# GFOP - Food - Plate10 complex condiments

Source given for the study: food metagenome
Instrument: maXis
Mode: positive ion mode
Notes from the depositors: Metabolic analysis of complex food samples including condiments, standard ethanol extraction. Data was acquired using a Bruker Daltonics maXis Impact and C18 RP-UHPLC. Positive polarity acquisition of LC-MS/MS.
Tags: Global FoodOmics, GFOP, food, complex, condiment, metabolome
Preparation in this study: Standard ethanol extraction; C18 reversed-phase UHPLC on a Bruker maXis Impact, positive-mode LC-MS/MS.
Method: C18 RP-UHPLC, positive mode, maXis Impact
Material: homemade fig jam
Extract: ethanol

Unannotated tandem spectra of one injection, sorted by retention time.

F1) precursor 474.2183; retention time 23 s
{"moz": [86.0967,127.0384,130.0858,132.1015,133.0602,133.1052],
 "h": [334,43,73,999,196,85]}

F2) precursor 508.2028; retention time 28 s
{"moz": [120.0807,121.0837,127.0386,145.0496,149.0605,166.0860,167.0894],
 "h": [849,106,52,49,54,999,122]}

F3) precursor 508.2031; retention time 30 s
{"moz": [120.0805,121.0831,149.0592,166.0861,167.0890],
 "h": [824,96,61,999,109]}

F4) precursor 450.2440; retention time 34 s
{"moz": [127.0383,129.1011,145.0487,150.0909,171.1481,172.1538,180.1035,182.1181,183.1197,191.0384,198.1132,200.0431,209.0478,216.1223,217.1265,234.1361,249.1584,250.1638,261.0281,261.1603,263.1763,267.1350,272.0654,277.1557,279.0396,279.1709,281.0705,287.1945,289.1540,297.1826,315.1929,362.0998,366.2021,367.2055,378.2011,396.2129],
 "h": [127,70,123,267,81,72,241,123,89,231,563,365,85,999,127,160,505,96,106,146,70,70,82,107,152,171,211,77,128,340,121,83,319,131,98,215]}

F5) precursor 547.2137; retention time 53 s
{"moz": [146.0601,188.0706,189.0721,205.0969],
 "h": [113,999,117,291]}

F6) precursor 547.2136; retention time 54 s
{"moz": [146.0596,188.0703,189.0738,205.0967],
 "h": [86,999,137,283]}

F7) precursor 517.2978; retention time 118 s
{"moz": [72.0821,105.0661,163.0365,181.0633,185.1642,188.1027,213.1630,216.0977,217.0992,329.1798,330.1869,382.1730,428.2500],
 "h": [58,250,246,115,121,52,86,999,125,367,60,49,71]}

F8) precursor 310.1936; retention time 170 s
{"moz": [70.0661,84.0804,86.0965,119.0484,129.1012,130.0631,130.0872,132.0784,136.0746,137.0783,147.1138,169.1325,170.0583,187.0860,249.1615],
 "h": [74,47,187,67,97,49,214,48,999,80,204,134,47,48,53]}

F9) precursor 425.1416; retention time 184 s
{"moz": [72.0796,86.0987,110.0705,120.0786,121.0884,129.1036,130.0605,136.0765,191.0797,264.1252,267.1320,389.1689,425.1429],
 "h": [54,57,88,385,56,216,49,141,49,49,86,52,999]}

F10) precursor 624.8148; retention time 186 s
{"moz": [477.9886,540.0054,622.0287,623.0322],
 "h": [42,104,999,169]}

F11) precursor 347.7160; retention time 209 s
{"moz": [84.0819,86.0961,110.0718,119.0470,120.0826,129.1017,130.0903,136.0786,138.0670,147.1131,157.1081,164.0823,166.0589,181.1072,182.1123,189.1212,200.1496,209.1027,210.1091,228.1452,260.1962,262.1650,290.1620,308.1730,309.1779],
 "h": [99,304,421,41,57,91,41,308,59,83,52,115,60,680,55,42,55,999,140,42,53,101,489,438,84]}

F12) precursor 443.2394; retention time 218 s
{"moz": [86.0963,129.1024,130.0852,136.0751,137.0782,147.1128,207.1122,251.1027,252.1052,260.1961,279.0972],
 "h": [70,46,62,999,90,106,145,288,42,75,190]}

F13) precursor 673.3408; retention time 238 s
{"moz": [157.0974,185.0914,217.0814,219.1334,245.0759,298.1743,316.1862,317.1901,358.1597,429.2704],
 "h": [85,188,175,151,311,45,999,169,55,77]}

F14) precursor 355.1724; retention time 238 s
{"moz": [86.0951,137.0571,203.0524,216.1216,355.1734],
 "h": [42,21,114,26,999]}

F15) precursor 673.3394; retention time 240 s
{"moz": [86.0972,157.0964,185.0907,217.0819,219.1309,245.0766,298.1743,316.1861,317.1885,358.1627,429.2736,671.3452,673.3450],
 "h": [68,85,274,178,178,327,48,999,180,57,86,147,49]}

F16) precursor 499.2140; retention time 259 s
{"moz": [109.0274,133.1027,157.1315,185.0436,337.1656,347.0952,355.1715,437.2150,439.1963,497.1506,499.2152],
 "h": [63,57,56,116,60,63,51,127,73,83,999]}

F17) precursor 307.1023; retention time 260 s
{"moz": [92.0500,99.0446,108.0435,127.0406,154.0613,155.0691,156.0106,156.0766,159.0656,173.0568,218.0228,230.0832,245.1029],
 "h": [131,42,305,52,71,76,351,999,87,62,65,54,81]}

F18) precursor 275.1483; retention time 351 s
{"moz": [106.0864,115.0539,135.0434,136.0456,143.0486,145.0647,150.0538,159.0435,171.0433,173.0599,201.0545,202.0585,256.2639],
 "h": [44,283,999,83,339,73,49,99,216,100,761,139,49]}

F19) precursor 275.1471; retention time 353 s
{"moz": [115.0539,116.0534,135.0436,136.0466,143.0475,144.0518,145.0639,150.0541,159.0431,171.0435,173.0591,201.0539,202.0568,255.2520,256.2617],
 "h": [246,43,999,63,268,60,46,62,81,131,71,703,102,73,111]}

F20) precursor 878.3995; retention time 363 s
{"moz": [308.1256,309.1288,326.1361],
 "h": [999,183,155]}

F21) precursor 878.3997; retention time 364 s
{"moz": [308.1257,309.1289,326.1365],
 "h": [999,186,107]}

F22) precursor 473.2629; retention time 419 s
{"moz": [120.9665,195.0044,313.2746,314.2758,353.2671,415.2207,433.2345,434.2383],
 "h": [54,159,400,69,115,121,999,168]}

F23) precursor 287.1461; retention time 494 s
{"moz": [112.0747,115.0541,135.0435,136.0440,138.0938,143.0492,151.1006,171.0435,173.0603,201.0554,202.0567],
 "h": [58,318,771,79,86,313,53,176,69,999,175]}

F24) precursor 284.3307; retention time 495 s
{"moz": [115.0546,135.0435,143.0484,171.0447,173.0558,201.0545,202.0584,284.3321],
 "h": [75,256,139,164,79,999,89,99]}

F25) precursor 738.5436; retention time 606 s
{"moz": [263.2387,304.2631,597.4879,598.4930,599.4938,738.5499],
 "h": [25,22,547,246,44,999]}

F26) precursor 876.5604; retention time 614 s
{"moz": [188.0914,220.0364,239.2351,304.0811,573.4879,574.4904,575.4948,792.5177],
 "h": [55,50,50,47,999,373,102,59]}

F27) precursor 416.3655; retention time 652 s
{"moz": [122.0730,150.0662,151.0745,152.0806,177.0902,191.1074,416.3669],
 "h": [48,241,999,181,77,193,220]}

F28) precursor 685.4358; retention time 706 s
{"moz": [553.3297,685.4359],
 "h": [9,999]}

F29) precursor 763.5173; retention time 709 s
{"moz": [101.0483,101.0712,102.0740,120.9629,164.0086,365.1073,599.4990,621.4822,622.4831,719.4629,760.4753,761.4856,763.5115],
 "h": [57,999,62,65,130,102,107,145,71,80,48,52,76]}

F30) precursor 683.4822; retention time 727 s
{"moz": [615.4952,616.4198,616.5025,617.5045],
 "h": [999,46,373,50]}

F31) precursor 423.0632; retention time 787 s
{"moz": [185.0410,203.0522,204.0542,365.1053,366.1097,421.2080],
 "h": [225,595,50,999,208,40]}

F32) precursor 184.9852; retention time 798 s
{"moz": [55.9375,56.9452,57.9367,90.9483,93.9558,97.9686,102.9555,113.9633,114.9656,115.9783,116.9715,117.9794,118.9417,118.9669,119.9745,126.9663,128.9343,128.9638,131.9737,136.9531,141.9582,154.9637,159.9681],
 "h": [65,90,52,51,44,602,85,647,48,147,999,180,230,255,87,159,57,54,404,163,74,50,94]}
